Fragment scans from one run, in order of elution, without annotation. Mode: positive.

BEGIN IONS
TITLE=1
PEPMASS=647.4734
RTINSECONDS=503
647.474 100
337.105 69
338.107 5
645.437 3
END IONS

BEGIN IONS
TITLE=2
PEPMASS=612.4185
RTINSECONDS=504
612.417 100
315.097 6
180.988 4
317.171 3
609.342 3
609.404 3
505.337 3
447.293 3
610.409 2
609.917 2
389.252 2
117.090 2
269.137 2
259.035 2
283.263 2
275.035 2
313.200 2
133.087 2
157.102 2
175.135 2
543.231 2
179.070 1
167.067 1
333.111 1
198.999 1
561.242 1
331.210 1
610.354 1
END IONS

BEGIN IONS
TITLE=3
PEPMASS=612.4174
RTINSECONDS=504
612.418 100
609.406 4
117.091 3
315.097 3
269.136 3
389.169 3
180.991 3
317.173 2
179.067 2
563.375 2
133.087 2
175.131 2
505.335 2
389.254 2
610.434 2
259.034 2
447.298 1
609.352 1
331.214 1
337.103 1
561.247 1
610.354 1
155.071 1
609.910 1
313.199 1
99.009 1
125.096 1
275.028 1
END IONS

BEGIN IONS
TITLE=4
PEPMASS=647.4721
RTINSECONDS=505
337.105 100
647.473 66
338.107 8
645.440 6
519.265 4
END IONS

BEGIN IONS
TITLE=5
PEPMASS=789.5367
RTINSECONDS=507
789.536 100
184.073 7
309.279 6
445.229 4
551.321 4
787.518 3
337.107 3
310.285 2
365.136 2
133.085 2
477.333 2
786.538 2
446.238 1
311.286 1
479.348 1
163.073 1
475.305 1
788.015 1
277.212 1
605.550 1
366.152 1
END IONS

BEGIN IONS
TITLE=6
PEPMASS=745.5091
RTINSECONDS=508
745.512 100
184.073 5
743.495 3
309.280 3
742.503 2
310.281 2
337.109 1
311.286 1
365.137 1
END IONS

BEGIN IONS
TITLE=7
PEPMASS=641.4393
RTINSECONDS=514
641.438 100
175.132 3
117.090 2
297.278 2
639.441 2
389.249 2
563.378 2
505.335 2
305.158 1
157.104 1
447.289 1
621.419 1
337.105 1
638.426 1
325.194 1
99.084 1
233.175 1
331.213 1
638.382 1
313.198 1
255.156 1
186.124 1
506.344 1
622.421 1
313.274 1
448.298 1
177.115 1
133.085 1
END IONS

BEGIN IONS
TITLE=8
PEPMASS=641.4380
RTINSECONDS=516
641.438 100
117.091 4
175.132 2
303.143 2
313.198 2
447.296 2
621.414 2
505.338 2
149.059 1
563.378 1
639.399 1
639.447 1
325.200 1
389.249 1
331.205 1
157.103 1
186.122 1
297.275 1
233.173 1
99.080 1
305.154 1
638.432 1
338.106 1
506.338 1
622.430 1
189.112 1
638.355 1
639.298 1
END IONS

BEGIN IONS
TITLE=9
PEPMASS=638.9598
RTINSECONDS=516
117.091 100
447.292 84
175.132 84
303.144 80
389.251 61
563.380 55
186.125 53
157.121 49
505.333 48
637.438 46
621.414 37
157.103 36
637.379 33
636.414 32
331.210 30
313.198 30
108.086 29
635.407 29
337.103 27
448.293 25
635.441 24
297.280 22
622.427 20
325.200 20
233.176 20
371.246 18
545.373 18
506.339 17
END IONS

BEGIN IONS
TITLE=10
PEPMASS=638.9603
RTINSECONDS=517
175.131 100
117.092 85
447.291 71
389.255 68
637.435 60
505.334 56
563.380 52
331.206 47
157.124 45
621.420 44
186.124 43
303.140 41
115.073 41
636.429 39
635.484 39
635.425 36
313.201 35
157.104 33
325.202 27
233.172 25
118.096 24
283.268 23
305.161 22
149.059 21
506.341 20
390.255 20
429.276 19
371.240 18
END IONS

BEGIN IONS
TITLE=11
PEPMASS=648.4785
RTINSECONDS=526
337.105 100
338.108 16
117.091 13
175.133 9
108.086 6
115.077 5
157.123 4
99.082 4
645.490 4
87.045 3
END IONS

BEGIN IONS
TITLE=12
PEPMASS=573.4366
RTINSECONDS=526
573.436 100
337.106 9
365.139 5
571.415 4
261.108 3
338.105 2
411.364 2
570.405 1
209.009 1
149.060 1
570.448 1
257.031 1
END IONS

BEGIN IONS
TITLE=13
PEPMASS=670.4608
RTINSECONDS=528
670.461 100
667.509 3
447.296 3
175.133 2
117.092 2
389.254 2
505.335 2
186.124 2
563.378 1
157.105 1
668.519 1
621.423 1
233.176 1
331.207 1
667.427 1
668.417 1
99.081 1
371.238 1
176.139 1
448.303 1
622.431 1
313.200 1
407.209 1
END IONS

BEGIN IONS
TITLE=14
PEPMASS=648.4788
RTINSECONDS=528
337.105 100
117.091 19
338.109 16
108.087 16
175.133 10
157.122 9
87.046 7
99.080 7
645.487 6
115.076 6
233.174 5
166.130 3
137.108 3
END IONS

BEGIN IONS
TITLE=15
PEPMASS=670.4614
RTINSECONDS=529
670.462 100
389.251 2
117.092 2
407.208 2
157.104 2
447.298 2
175.134 2
621.422 2
563.384 2
505.336 1
667.501 1
313.195 1
371.241 1
331.214 1
233.177 1
215.146 1
186.122 1
668.483 1
255.157 1
448.298 1
667.386 1
390.257 1
END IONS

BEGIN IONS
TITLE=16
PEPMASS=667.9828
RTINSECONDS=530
117.091 100
175.134 68
389.252 54
447.294 51
505.339 45
665.500 42
233.176 40
186.124 30
157.123 30
563.377 28
371.243 26
99.080 25
407.209 22
621.420 21
390.255 21
157.106 20
313.195 19
448.297 17
664.465 16
176.139 16
503.322 15
353.017 14
331.209 14
215.149 14
429.285 13
506.344 13
603.420 12
564.389 12
END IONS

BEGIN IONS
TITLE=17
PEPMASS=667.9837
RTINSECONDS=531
447.292 100
117.092 91
505.340 90
389.254 89
175.134 85
621.419 64
563.379 63
665.483 61
186.125 53
313.201 49
157.104 46
331.208 44
99.083 41
665.426 39
115.076 39
278.987 38
666.463 37
664.473 34
371.241 33
448.293 31
564.392 30
407.205 29
390.258 27
233.168 25
503.314 25
215.143 24
666.405 21
255.158 20
END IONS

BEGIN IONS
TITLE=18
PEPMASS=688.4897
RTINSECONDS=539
117.091 100
175.133 79
686.452 78
389.250 54
505.335 49
447.295 47
686.953 43
563.376 36
621.426 32
233.173 31
679.464 26
331.212 25
685.501 25
99.082 24
313.200 21
115.077 21
157.120 19
390.256 19
186.125 18
157.103 18
429.282 15
622.419 14
506.341 13
680.467 12
371.238 12
448.295 12
255.157 11
545.366 11
END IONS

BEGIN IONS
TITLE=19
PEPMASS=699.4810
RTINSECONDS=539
699.480 100
389.253 3
175.131 3
447.292 3
505.338 3
117.092 2
311.295 2
563.380 2
184.074 2
621.422 2
679.464 1
697.464 1
233.175 1
331.206 1
157.104 1
313.199 1
157.122 1
371.240 1
186.124 1
429.277 1
697.972 1
99.081 1
448.303 1
291.214 1
349.183 1
680.459 1
696.484 1
244.166 1
END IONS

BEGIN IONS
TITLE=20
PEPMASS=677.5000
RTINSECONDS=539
365.137 100
337.105 42
366.140 21
117.091 20
175.133 16
108.086 13
87.046 11
233.174 9
157.121 9
338.110 9
137.107 8
115.075 7
99.081 5
675.450 5
166.128 4
674.492 3
425.309 3
79.067 3
END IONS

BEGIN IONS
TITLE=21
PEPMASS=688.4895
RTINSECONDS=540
447.295 100
117.091 100
175.132 88
505.335 83
389.251 75
233.175 59
563.380 57
621.418 55
686.452 47
313.197 41
679.464 39
331.210 36
99.082 33
157.104 31
186.125 25
157.122 24
448.300 23
686.957 22
564.385 21
371.244 21
390.255 19
115.075 18
506.337 18
429.284 17
622.427 16
545.373 14
685.469 14
255.154 14
END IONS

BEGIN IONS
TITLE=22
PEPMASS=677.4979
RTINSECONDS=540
365.136 100
337.105 45
117.092 33
175.134 25
108.087 22
366.137 21
87.045 19
157.123 13
137.107 11
99.081 11
233.176 10
115.074 10
338.108 8
367.269 6
675.481 5
176.135 5
79.066 4
309.228 4
674.462 4
166.128 3
675.378 3
END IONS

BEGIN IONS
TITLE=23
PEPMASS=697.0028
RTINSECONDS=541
117.091 100
447.293 92
175.133 91
389.249 82
505.336 77
563.376 69
621.419 64
679.462 62
233.175 52
157.105 44
695.476 44
186.124 44
693.458 41
157.121 39
331.209 37
115.074 34
313.197 33
694.456 30
371.241 29
564.376 28
680.469 20
291.215 18
503.321 18
99.080 17
390.262 16
448.288 16
561.373 16
506.338 15
END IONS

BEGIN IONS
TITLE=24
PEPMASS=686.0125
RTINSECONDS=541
117.091 100
175.133 88
389.252 83
447.295 77
505.336 67
563.379 59
621.420 52
679.461 42
233.174 42
115.076 33
157.121 32
313.201 31
331.210 27
448.302 24
255.157 20
506.342 19
186.124 19
99.081 19
108.086 18
371.241 17
291.217 16
390.256 15
680.461 15
503.316 14
561.363 13
445.276 13
622.428 13
564.381 12
END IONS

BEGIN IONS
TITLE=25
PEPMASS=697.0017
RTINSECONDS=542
175.133 100
447.294 90
117.090 85
389.251 81
693.458 76
505.335 72
694.461 71
621.419 64
563.380 60
186.124 54
233.174 48
157.104 46
679.463 45
331.210 44
695.469 41
115.075 35
313.199 27
564.378 26
371.243 24
99.081 22
387.239 21
255.156 21
390.258 20
448.299 18
87.046 17
291.218 16
506.351 16
445.277 16
END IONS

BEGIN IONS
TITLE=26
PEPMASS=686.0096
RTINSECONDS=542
117.091 100
447.295 82
175.133 78
389.250 70
505.338 60
563.380 58
621.420 55
115.075 45
679.462 37
331.210 32
233.173 31
157.122 30
313.198 30
157.104 25
371.242 21
99.082 20
448.298 20
390.252 20
186.124 17
506.340 17
87.044 16
108.086 16
564.379 15
273.165 15
503.318 14
81.032 12
255.157 11
332.213 11
END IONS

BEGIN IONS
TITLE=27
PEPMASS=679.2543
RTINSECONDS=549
365.136 100
337.105 50
366.139 21
338.108 8
677.471 6
108.087 4
END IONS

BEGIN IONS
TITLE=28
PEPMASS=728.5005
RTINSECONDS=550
728.502 100
725.496 8
725.833 7
724.972 6
726.170 5
117.091 4
505.336 3
447.294 3
389.252 3
563.377 3
726.514 3
175.132 3
679.459 2
726.478 2
186.125 2
621.423 2
233.175 2
157.103 1
331.208 1
725.972 1
726.841 1
724.471 1
448.294 1
313.201 1
157.123 1
390.252 1
622.420 1
506.337 1
END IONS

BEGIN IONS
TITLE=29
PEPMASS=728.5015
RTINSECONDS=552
728.501 100
725.494 4
725.837 4
447.294 3
117.091 3
726.173 3
175.131 3
505.335 3
389.251 2
563.377 2
679.462 2
724.970 2
186.124 2
233.174 2
621.414 2
726.501 2
331.210 1
157.105 1
157.120 1
99.081 1
506.337 1
622.424 1
313.196 1
390.258 1
564.380 1
725.980 1
680.467 1
448.295 1
END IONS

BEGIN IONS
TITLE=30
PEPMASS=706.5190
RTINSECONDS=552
117.091 100
175.133 75
365.135 68
108.087 61
115.076 41
233.175 40
87.045 39
137.107 36
157.123 34
99.081 25
703.462 22
702.955 19
366.137 16
166.128 15
184.075 13
703.535 12
291.217 10
176.137 9
651.340 9
173.117 9
703.968 8
425.309 8
159.137 8
367.270 8
97.065 7
101.097 7
79.066 6
309.228 6
END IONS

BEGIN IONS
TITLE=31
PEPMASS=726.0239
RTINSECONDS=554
117.091 100
447.294 97
389.252 91
175.133 91
505.333 83
723.392 75
563.380 64
724.468 59
621.421 57
233.175 55
331.210 53
157.104 46
679.463 45
186.124 45
313.199 38
724.407 35
157.121 34
448.298 33
115.075 32
622.427 28
337.107 26
564.382 25
99.081 23
506.337 22
371.242 22
680.468 21
390.259 20
667.335 20
END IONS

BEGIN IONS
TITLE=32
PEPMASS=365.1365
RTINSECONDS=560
365.136 100
243.098 10
END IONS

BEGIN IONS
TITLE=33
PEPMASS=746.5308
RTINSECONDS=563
117.091 100
447.294 96
175.133 89
389.251 84
505.334 71
621.419 63
563.378 63
233.174 48
679.460 46
157.104 34
313.198 32
737.504 31
99.081 28
331.207 27
115.075 27
157.120 26
506.338 25
448.297 24
186.123 24
622.424 19
108.086 18
390.255 18
564.386 16
81.032 16
680.462 16
371.243 15
184.072 15
738.511 13
END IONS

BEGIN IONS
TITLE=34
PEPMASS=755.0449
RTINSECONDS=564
117.091 100
505.337 79
389.252 75
563.379 75
447.295 71
621.418 69
175.134 65
679.463 53
233.175 49
186.124 48
157.104 38
737.503 34
331.210 27
157.121 26
506.341 26
313.198 26
564.380 26
115.075 23
215.147 21
448.301 20
753.500 19
371.239 17
622.427 16
291.217 16
273.185 14
390.252 14
738.506 14
503.320 13
END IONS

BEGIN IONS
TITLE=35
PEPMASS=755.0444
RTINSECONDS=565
447.293 100
505.335 86
117.091 84
175.134 81
563.378 72
389.250 69
621.417 68
233.174 60
186.124 56
679.460 53
737.507 46
157.103 42
157.122 37
313.200 35
331.207 34
215.145 27
564.379 24
115.075 23
506.337 22
429.283 20
622.425 18
680.470 18
291.217 18
753.493 18
619.400 17
99.080 16
371.242 16
81.032 16
END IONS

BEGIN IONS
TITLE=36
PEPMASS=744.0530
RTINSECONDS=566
117.091 100
447.294 87
505.336 77
389.250 73
175.133 68
563.378 67
621.420 51
679.461 48
115.075 44
233.174 42
157.122 36
331.209 36
737.503 33
157.103 28
313.198 25
186.123 21
99.081 21
561.361 18
448.298 17
564.383 17
506.338 17
503.319 15
387.239 15
371.243 15
445.279 14
738.511 14
619.399 14
108.087 13
END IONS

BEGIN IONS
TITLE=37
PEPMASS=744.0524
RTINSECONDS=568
117.091 100
447.294 85
505.336 79
389.250 71
175.132 65
563.375 63
115.076 62
621.419 53
679.460 49
233.174 45
737.508 39
157.122 37
331.209 35
99.081 35
157.105 31
186.124 29
313.199 25
561.361 23
564.383 22
742.499 21
387.234 21
87.046 19
390.256 18
680.463 18
448.295 18
445.280 18
506.340 17
371.239 17
END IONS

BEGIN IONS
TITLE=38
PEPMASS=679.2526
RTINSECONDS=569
365.137 100
337.106 51
366.139 24
338.109 8
184.073 7
677.461 3
END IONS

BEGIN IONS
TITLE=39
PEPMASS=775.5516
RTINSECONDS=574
117.091 100
447.295 79
175.133 75
505.336 63
389.250 61
621.421 60
563.379 59
186.124 40
679.462 40
233.175 38
737.508 36
115.075 35
157.122 34
157.106 27
99.081 26
506.339 22
680.468 22
564.383 22
313.198 21
331.210 21
448.298 20
738.509 20
622.421 18
291.214 17
390.256 14
108.086 13
87.045 13
677.446 13
END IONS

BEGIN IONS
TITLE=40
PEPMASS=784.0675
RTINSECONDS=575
117.091 100
447.292 86
175.133 80
505.334 79
389.250 67
621.422 65
563.380 61
186.124 58
679.459 54
233.174 52
737.503 49
157.123 37
157.103 33
622.423 31
215.146 28
331.209 25
99.081 24
738.505 22
680.464 21
390.254 20
564.382 20
313.194 18
619.408 18
371.238 16
273.187 16
448.296 15
506.338 15
445.279 15
END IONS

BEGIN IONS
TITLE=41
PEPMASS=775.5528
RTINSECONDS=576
117.091 100
447.295 83
505.335 79
389.252 75
175.133 74
563.379 59
621.421 55
679.462 50
233.175 48
157.122 36
186.123 35
737.507 33
157.104 31
115.075 28
331.209 26
99.082 24
506.337 23
622.422 23
448.296 23
313.199 22
680.465 21
108.087 19
564.376 18
390.255 18
738.507 14
503.320 14
215.146 13
291.217 13
END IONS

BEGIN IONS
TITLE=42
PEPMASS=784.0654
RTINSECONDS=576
117.090 100
563.377 96
447.295 90
175.133 88
505.335 83
389.250 78
679.463 71
621.421 70
186.125 59
233.175 58
157.104 54
737.505 52
157.122 51
331.209 34
115.076 33
99.081 31
622.422 30
215.144 29
448.294 27
506.340 26
738.506 25
564.383 24
313.200 24
680.464 20
390.257 20
371.240 19
244.165 17
619.402 16
END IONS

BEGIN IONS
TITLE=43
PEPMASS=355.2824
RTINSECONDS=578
355.282 100
353.362 7
353.272 5
END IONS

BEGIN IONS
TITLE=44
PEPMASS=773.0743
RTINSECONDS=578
117.091 100
505.336 81
447.295 81
563.378 78
175.132 73
389.251 62
621.420 54
679.460 50
233.174 45
737.505 38
115.076 30
157.103 29
157.121 29
99.081 26
331.209 25
186.124 24
313.198 22
680.465 20
108.087 18
564.380 17
506.338 17
503.319 17
445.280 16
448.296 16
371.241 15
771.522 15
622.426 14
390.256 14
END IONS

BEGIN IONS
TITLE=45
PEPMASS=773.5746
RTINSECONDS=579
447.294 100
117.091 97
389.252 92
175.132 84
505.336 83
563.378 75
621.420 71
115.076 59
679.461 51
233.175 50
737.502 48
157.121 45
771.521 40
157.103 39
331.209 38
186.123 37
313.199 27
503.319 27
772.021 26
680.466 25
622.421 25
448.297 24
99.081 23
564.381 23
561.360 21
506.339 20
445.277 20
738.507 18
END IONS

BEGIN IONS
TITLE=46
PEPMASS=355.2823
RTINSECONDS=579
355.282 100
353.364 8
105.034 5
END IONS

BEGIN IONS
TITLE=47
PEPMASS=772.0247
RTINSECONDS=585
772.023 100
115.076 10
175.133 8
99.082 7
770.514 7
621.417 7
389.250 6
117.089 6
563.373 6
679.463 5
447.298 5
737.509 4
417.247 4
157.121 4
622.431 4
505.330 4
769.533 3
341.193 3
87.047 3
81.034 3
233.175 3
748.524 3
475.291 3
313.198 3
738.510 3
331.209 3
680.466 3
561.361 3
END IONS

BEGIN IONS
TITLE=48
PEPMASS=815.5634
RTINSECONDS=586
815.564 100
447.294 5
563.375 5
505.335 5
621.418 4
175.132 4
389.252 4
117.091 4
186.124 4
679.460 3
737.498 3
157.121 2
233.174 2
331.209 2
795.546 2
622.429 2
506.340 1
448.296 1
115.075 1
680.464 1
215.144 1
99.080 1
564.378 1
313.198 1
390.252 1
738.508 1
244.165 1
273.186 1
END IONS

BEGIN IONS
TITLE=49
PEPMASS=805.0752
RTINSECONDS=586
117.091 100
175.132 77
621.420 76
447.294 75
389.250 67
505.331 60
679.460 60
563.377 55
737.503 46
233.174 43
115.075 38
186.125 36
157.122 35
331.211 27
157.104 26
795.538 25
803.225 23
313.200 21
506.340 19
99.081 19
680.466 19
622.418 19
503.322 17
564.377 16
390.257 16
371.239 15
803.559 15
561.362 14
END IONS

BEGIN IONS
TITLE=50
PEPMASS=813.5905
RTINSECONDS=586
563.378 100
447.294 96
621.419 96
175.133 90
505.334 89
389.253 83
186.125 81
117.091 81
737.503 77
679.462 74
157.105 52
157.122 49
233.176 47
680.460 42
795.545 37
313.198 36
215.144 33
622.424 32
331.209 30
506.338 29
448.301 27
99.079 26
115.077 23
564.382 21
371.241 19
291.214 19
244.165 18
738.518 18
END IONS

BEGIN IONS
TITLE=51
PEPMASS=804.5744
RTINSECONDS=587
117.091 100
175.132 97
447.295 92
505.337 77
389.253 73
563.376 70
679.460 64
621.419 56
233.174 45
157.122 41
737.503 37
157.104 36
186.124 34
115.075 33
795.546 32
331.209 32
99.081 30
680.465 27
738.507 23
448.297 23
506.340 22
313.197 22
622.422 21
564.382 21
371.241 19
291.216 17
503.319 17
390.253 15
END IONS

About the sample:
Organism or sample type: Homo sapiens
MS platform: maXis
Preparation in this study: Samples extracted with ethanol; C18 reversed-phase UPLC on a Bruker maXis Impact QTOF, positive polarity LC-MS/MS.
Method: C18 RP-UPLC maXis Impact positive mode
Material: oral cavity swab
Clinical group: healthy late preterm infant
